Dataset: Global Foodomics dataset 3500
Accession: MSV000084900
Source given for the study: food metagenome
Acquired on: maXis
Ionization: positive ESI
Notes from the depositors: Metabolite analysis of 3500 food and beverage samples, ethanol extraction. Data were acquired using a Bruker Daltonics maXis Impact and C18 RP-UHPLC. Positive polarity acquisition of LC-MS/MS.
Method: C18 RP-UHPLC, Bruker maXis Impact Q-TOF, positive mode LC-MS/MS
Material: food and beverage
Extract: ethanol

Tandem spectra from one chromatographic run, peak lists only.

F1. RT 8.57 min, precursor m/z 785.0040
strong (>30%): 171.1395 184.0751 227.2030
medium (5-30%): 133.0881 185.0773 228.2074 311.2971
weak (<5%): 89.0599 481.2652 603.5396 782.5745

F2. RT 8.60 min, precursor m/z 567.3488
strong (>30%): 283.2660 567.3479
medium (5-30%): 284.2678
weak (<5%): 89.0618 99.0458 111.0447 285.2741 435.2267 564.3417 564.8380

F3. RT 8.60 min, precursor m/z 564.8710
strong (>30%): 283.2658
medium (5-30%): 133.0880 171.1375 199.1707 284.2711

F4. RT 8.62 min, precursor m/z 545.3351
strong (>30%): 283.2661 545.3347
medium (5-30%): 284.2697
weak (<5%): 285.2751 347.1677 542.3295

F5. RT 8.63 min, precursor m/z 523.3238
strong (>30%): 283.2661 523.3217
medium (5-30%): 284.2689
weak (<5%): 133.0884 184.0747 285.2702 339.2282 391.1938 435.2233 520.3058 520.8185 521.3120

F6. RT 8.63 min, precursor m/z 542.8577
strong (>30%): 283.2661
medium (5-30%): 133.0858 171.1401 199.1702 284.2679 285.2699

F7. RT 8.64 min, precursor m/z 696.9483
strong (>30%): 171.1396 227.2033 311.2970
medium (5-30%): 89.0609 127.1119 133.0868 172.1427 177.1155 199.1694 228.2081 309.2754 312.3018 335.2602 336.2639
weak (<5%): 95.0859 183.1745 349.1927 619.4072

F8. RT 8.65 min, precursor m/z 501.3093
strong (>30%): 283.2672 501.3081
medium (5-30%): 284.2686
weak (<5%): 95.0855 347.1764 498.3036

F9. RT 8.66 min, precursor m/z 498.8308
strong (>30%): 283.2664
medium (5-30%): 95.0895 284.2664 495.5723 496.5763

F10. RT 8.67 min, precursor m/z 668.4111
strong (>30%): 309.2814 668.4110
medium (5-30%): 171.1406 227.2037 228.2065 310.2880 311.2942 622.0290

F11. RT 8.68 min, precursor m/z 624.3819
strong (>30%): 622.0347
medium (5-30%): 540.0118 624.3828
weak (<5%): 309.2826 477.9940

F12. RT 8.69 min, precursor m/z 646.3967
strong (>30%): 309.2823 646.3983
medium (5-30%): 227.2000 310.2871
weak (<5%): 89.0624 119.0878 133.0914 228.2061 265.2530 311.2928

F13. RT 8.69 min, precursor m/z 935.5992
strong (>30%): 935.6008
medium (5-30%): 283.2671
weak (<5%): 87.0455 133.0879 184.0761 227.2062 284.2698 285.2725 309.2824 893.5339 933.5421

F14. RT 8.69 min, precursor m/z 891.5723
strong (>30%): 891.5731
medium (5-30%): 283.2672
weak (<5%): 89.0621 133.0861 227.2007 284.2707 285.2726 341.3110 342.3167 627.5435 629.5577 630.5625 631.5609

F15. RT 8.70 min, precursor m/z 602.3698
strong (>30%): 602.3688
medium (5-30%): 309.2819 310.2834
weak (<5%): 133.0878

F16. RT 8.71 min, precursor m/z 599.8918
strong (>30%): 309.2823
medium (5-30%): 89.0616 310.2840
weak (<5%): 133.0863

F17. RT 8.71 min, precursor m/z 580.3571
strong (>30%): 580.3564
medium (5-30%): 309.2820 310.2850
weak (<5%): 133.0875 577.3425

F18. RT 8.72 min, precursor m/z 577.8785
strong (>30%): 309.2817
medium (5-30%): 310.2856
weak (<5%): 133.0877

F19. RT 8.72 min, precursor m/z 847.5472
strong (>30%): 847.5465
weak (<5%): 89.0603 133.0899 184.0751 227.2027 283.2677 284.2741 311.2990 766.9725 780.5575 788.5023 810.5006 845.5146 845.6663

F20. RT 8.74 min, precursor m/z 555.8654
strong (>30%): 309.2817
medium (5-30%): 310.2851

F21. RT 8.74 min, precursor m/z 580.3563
strong (>30%): 309.2819 580.3563
medium (5-30%): 310.2824
weak (<5%): 89.0607 133.0878 305.1629 311.2881

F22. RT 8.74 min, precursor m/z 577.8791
strong (>30%): 309.2818
medium (5-30%): 133.0847 310.2858 393.2103
weak (<5%): 265.2541 311.2885

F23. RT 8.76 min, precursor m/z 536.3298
strong (>30%): 536.3289
medium (5-30%): 309.2812 310.2865
weak (<5%): 95.0849 121.1025 349.1854 533.3248 533.8218

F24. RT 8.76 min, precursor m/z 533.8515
strong (>30%): 309.2812
medium (5-30%): 133.0883 310.2859
weak (<5%): 305.1515 311.2885 521.2620

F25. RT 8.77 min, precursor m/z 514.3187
strong (>30%): 309.2823 514.3159
medium (5-30%): 310.2866
weak (<5%): 95.0857 133.0885 477.2324 511.3108 511.8046 512.3170

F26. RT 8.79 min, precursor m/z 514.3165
strong (>30%): 309.2814 514.3155
medium (5-30%): 310.2872
weak (<5%): 89.0596 109.1016 133.0859 135.1173 311.2894

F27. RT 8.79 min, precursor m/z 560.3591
strong (>30%): 309.2815 560.3585
medium (5-30%): 310.2849 558.3416 558.8480
weak (<5%): 89.0620 265.2568 349.1849 393.2100 437.2471 557.3503

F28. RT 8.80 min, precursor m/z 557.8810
strong (>30%): 309.2827
medium (5-30%): 133.0876 144.0766 177.1129 310.2847
weak (<5%): 311.2905

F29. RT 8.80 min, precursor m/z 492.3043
strong (>30%): 309.2818 492.3028
medium (5-30%): 310.2853 478.3284 489.3000
weak (<5%): 119.0909 216.0830 489.7975

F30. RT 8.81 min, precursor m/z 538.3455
strong (>30%): 309.2817 538.3451
medium (5-30%): 310.2849 536.3295
weak (<5%): 89.0597 133.0861 535.3364 536.8339

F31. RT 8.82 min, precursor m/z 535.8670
strong (>30%): 309.2824
medium (5-30%): 133.0874 310.2850
weak (<5%): 89.0608 95.0857 135.1170 265.2506

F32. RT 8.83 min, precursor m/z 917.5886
strong (>30%): 917.5893
medium (5-30%): 309.2825
weak (<5%): 133.0869 177.1130 227.2035 310.2855 311.2870 655.5710 896.6097 913.6279 914.6376

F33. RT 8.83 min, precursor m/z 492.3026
strong (>30%): 309.2821
medium (5-30%): 89.0617 310.2870 337.2060 478.3344

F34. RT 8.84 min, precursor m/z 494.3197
strong (>30%): 309.2834 494.3189
medium (5-30%): 310.2858
weak (<5%): 89.0602 133.0858 174.0708 478.3358 491.3148 491.8168 492.2998

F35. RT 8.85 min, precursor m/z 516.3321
strong (>30%): 309.2814 516.3315
medium (5-30%): 97.1015 144.0748 310.2844 514.3164 514.8231
weak (<5%): 109.1047

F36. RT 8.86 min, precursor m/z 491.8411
strong (>30%): 309.2825 310.2876
medium (5-30%): 177.1189 309.2301 478.3350

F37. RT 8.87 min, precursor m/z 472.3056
strong (>30%): 309.2793 472.3049
medium (5-30%): 184.0794 196.0910 469.2995 469.7997

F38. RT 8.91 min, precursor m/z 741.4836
strong (>30%): 184.0750 603.5418
medium (5-30%): 599.5084 604.5446 741.4799

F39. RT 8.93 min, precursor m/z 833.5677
strong (>30%): 833.5665
medium (5-30%): 184.0747 309.2815 310.2845 830.5365
weak (<5%): 133.0877 146.9837 177.1146 199.1702 227.2032 228.2047 311.2908 651.5380 653.5573 775.5314 829.5349 831.5381 831.9903

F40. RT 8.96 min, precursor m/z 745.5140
strong (>30%): 184.0752 603.5404 745.5142
medium (5-30%): 604.5430
weak (<5%): 185.0797 605.5474

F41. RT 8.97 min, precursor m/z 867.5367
strong (>30%): 867.5344
medium (5-30%): 171.1399 199.1709 227.2027 228.2064 255.2341
weak (<5%): 89.0618 133.0867 183.1766 200.1743 256.2381 309.2797 437.2425 801.9938 864.5350 865.0305 865.5353

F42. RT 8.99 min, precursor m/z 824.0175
strong (>30%): 184.0745 227.2023 824.0111
medium (5-30%): 171.1397 199.1703 228.2045 255.2349
weak (<5%): 133.0867 177.1146 185.0774 200.1749 305.9836 309.2824 820.4887 821.0172 821.5110

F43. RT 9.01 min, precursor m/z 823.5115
strong (>30%): 823.5092
medium (5-30%): 171.1387 184.0748 199.1712 227.2033 255.2342
weak (<5%): 89.0617 133.0880 177.1102 200.1748 228.2049 256.2409 305.9819 481.2664 820.5078 821.0217 821.5005 822.0005

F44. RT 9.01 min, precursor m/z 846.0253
strong (>30%): 846.0243
medium (5-30%): 171.1397 199.1713 227.2029 255.2349
weak (<5%): 89.0621 133.0876 172.1422 177.1159 184.0743 200.1730 228.2075 256.2366 823.5082 842.5078 843.0266 843.5302 844.5222

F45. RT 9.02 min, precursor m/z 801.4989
strong (>30%): 184.0751 801.4965
medium (5-30%): 171.1391 199.1715 227.2023 228.2054 255.2334
weak (<5%): 133.0872 155.1447 177.1149 185.0808 200.1742 256.2354 287.1473 799.0029 799.4889

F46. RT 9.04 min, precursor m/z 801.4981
strong (>30%): 801.4961
medium (5-30%): 171.1397 184.0749 199.1706 227.2025 255.2350
weak (<5%): 133.0871 172.1444 177.1128 183.1752 185.0784 200.1734 228.2070 256.2380 284.0005 437.2417 799.4919 799.9877

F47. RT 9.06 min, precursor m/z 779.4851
strong (>30%): 184.0747 779.4822
medium (5-30%): 146.9829 171.1391 199.1711 227.2013 255.2338
weak (<5%): 89.0610 133.0881 185.0793 200.1748 228.2055 256.2339 577.5321 599.5046 721.4808 723.5027 777.4761

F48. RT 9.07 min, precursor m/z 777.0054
strong (>30%): 184.0752 199.1719 227.2028 255.2346
medium (5-30%): 133.0876 146.9826 171.1395 185.0793 200.1734 228.2071 256.2370 385.2773
weak (<5%): 177.1159 387.2881

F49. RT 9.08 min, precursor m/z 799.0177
strong (>30%): 171.1395 184.0753 199.1714 227.2022 255.2341
medium (5-30%): 133.0882 172.1424 185.0779 200.1763 228.2068 256.2363 481.2676 796.6258
weak (<5%): 89.0607 146.9835 525.2968 654.5652

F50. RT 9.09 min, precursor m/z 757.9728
strong (>30%): 184.0748
medium (5-30%): 185.0779 757.9708

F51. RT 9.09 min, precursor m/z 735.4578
strong (>30%): 184.0750 735.4574
medium (5-30%): 171.1397 185.0775 199.1706 227.2030 255.2337
weak (<5%): 228.2063

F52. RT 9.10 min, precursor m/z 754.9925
strong (>30%): 184.0750
medium (5-30%): 199.1710 227.2024 361.2772
weak (<5%): 185.0789 255.2344

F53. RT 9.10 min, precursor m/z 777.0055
strong (>30%): 184.0751 255.2325
medium (5-30%): 146.9824 171.1394 199.1698 227.2029 385.2772 719.4649
weak (<5%): 133.0871 155.1450 185.0762 256.2342 721.4706

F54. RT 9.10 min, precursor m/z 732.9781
strong (>30%): 184.0749
medium (5-30%): 185.0780 199.1713 227.2025 255.2341 339.2935
weak (<5%): 171.1397 730.5411

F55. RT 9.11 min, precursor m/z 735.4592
strong (>30%): 184.0752 735.4560
medium (5-30%): 171.1386 185.0789 199.1711 227.2029 255.2340

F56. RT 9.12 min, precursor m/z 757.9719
strong (>30%): 184.0749
medium (5-30%): 185.0783 757.9700

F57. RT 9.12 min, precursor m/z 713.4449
strong (>30%): 713.4421
medium (5-30%): 184.0762 199.1712 227.2023 255.2343 575.5077
weak (<5%): 89.0608 133.0858 171.1376 172.1418 200.1751 228.2079 256.2353 337.2748 571.5101 573.4861 576.5129 711.4363

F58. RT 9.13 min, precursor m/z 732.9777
strong (>30%): 184.0750
medium (5-30%): 171.1397 185.0785 199.1711 227.2032 255.2336 339.2921
weak (<5%): 730.5457

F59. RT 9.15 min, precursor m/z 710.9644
strong (>30%): 171.1402 199.1704 227.2038 255.2350
medium (5-30%): 95.0883 127.1148 133.0868 155.1429 183.1699 184.0755 185.0793 199.0968 200.1860 228.2077 256.2359 337.2784 575.5062 707.9807

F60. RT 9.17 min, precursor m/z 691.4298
strong (>30%): 691.4301
medium (5-30%): 171.1405 184.0763 199.1705 227.2025 255.2362 549.4930 550.4975
weak (<5%): 133.0906 155.1447 228.2088 237.2258 256.2377 551.5074 688.7878 688.9131 689.1238 689.4573

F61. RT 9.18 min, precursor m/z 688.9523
strong (>30%): 171.1421 199.1719 227.2021 255.2327 337.2765 549.4901 550.4919
medium (5-30%): 95.0833 133.0861 184.0738 200.1762 239.2441 256.2376 265.2565 338.2832 351.2510 545.5040 685.9724

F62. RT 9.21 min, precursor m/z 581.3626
strong (>30%): 581.3626
medium (5-30%): 311.2957
weak (<5%): 312.3030 579.3668

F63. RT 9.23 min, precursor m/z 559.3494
strong (>30%): 311.2968 559.3497
medium (5-30%): 312.3019

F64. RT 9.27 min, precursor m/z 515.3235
strong (>30%): 515.3245
medium (5-30%): 311.2940

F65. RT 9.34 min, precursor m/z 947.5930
strong (>30%): 227.2024 947.5924
medium (5-30%): 228.2063
weak (<5%): 89.0616 133.0874 199.1727 945.1122 945.6033

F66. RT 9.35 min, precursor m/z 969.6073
strong (>30%): 227.2027 969.6044
medium (5-30%): 133.0868 228.2057 967.6537
weak (<5%): 199.1734 255.2342 967.1289

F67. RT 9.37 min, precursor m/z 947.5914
strong (>30%): 227.2025 947.5906
medium (5-30%): 228.2060
weak (<5%): 133.0875 199.1692 945.1132 945.6149

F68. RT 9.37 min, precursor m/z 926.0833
strong (>30%): 227.2027 926.0787
medium (5-30%): 228.2059 923.6217
weak (<5%): 133.0864 255.2350 923.0914 924.0928

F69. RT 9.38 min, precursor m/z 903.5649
strong (>30%): 227.2023 903.5638
medium (5-30%): 228.2053
weak (<5%): 133.0871

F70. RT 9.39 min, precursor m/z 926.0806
strong (>30%): 227.2026 926.0797
medium (5-30%): 228.2060
weak (<5%): 133.0864 183.1747 199.1713 255.2319 923.0974 923.6003

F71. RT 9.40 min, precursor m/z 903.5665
strong (>30%): 227.2024 903.5646
medium (5-30%): 228.2057
weak (<5%): 89.0610 133.0869 255.2339 901.0840 901.5876

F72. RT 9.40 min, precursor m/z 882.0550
strong (>30%): 227.2027 882.0533
medium (5-30%): 228.2060
weak (<5%): 133.0874 199.1714 255.2344 878.5896 879.5952

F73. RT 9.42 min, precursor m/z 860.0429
strong (>30%): 227.2025 860.0407
medium (5-30%): 228.2070
weak (<5%): 133.0865

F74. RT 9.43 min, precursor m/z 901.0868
strong (>30%): 227.2023
medium (5-30%): 133.0872 199.1712 228.2057 255.2327
weak (<5%): 183.1761
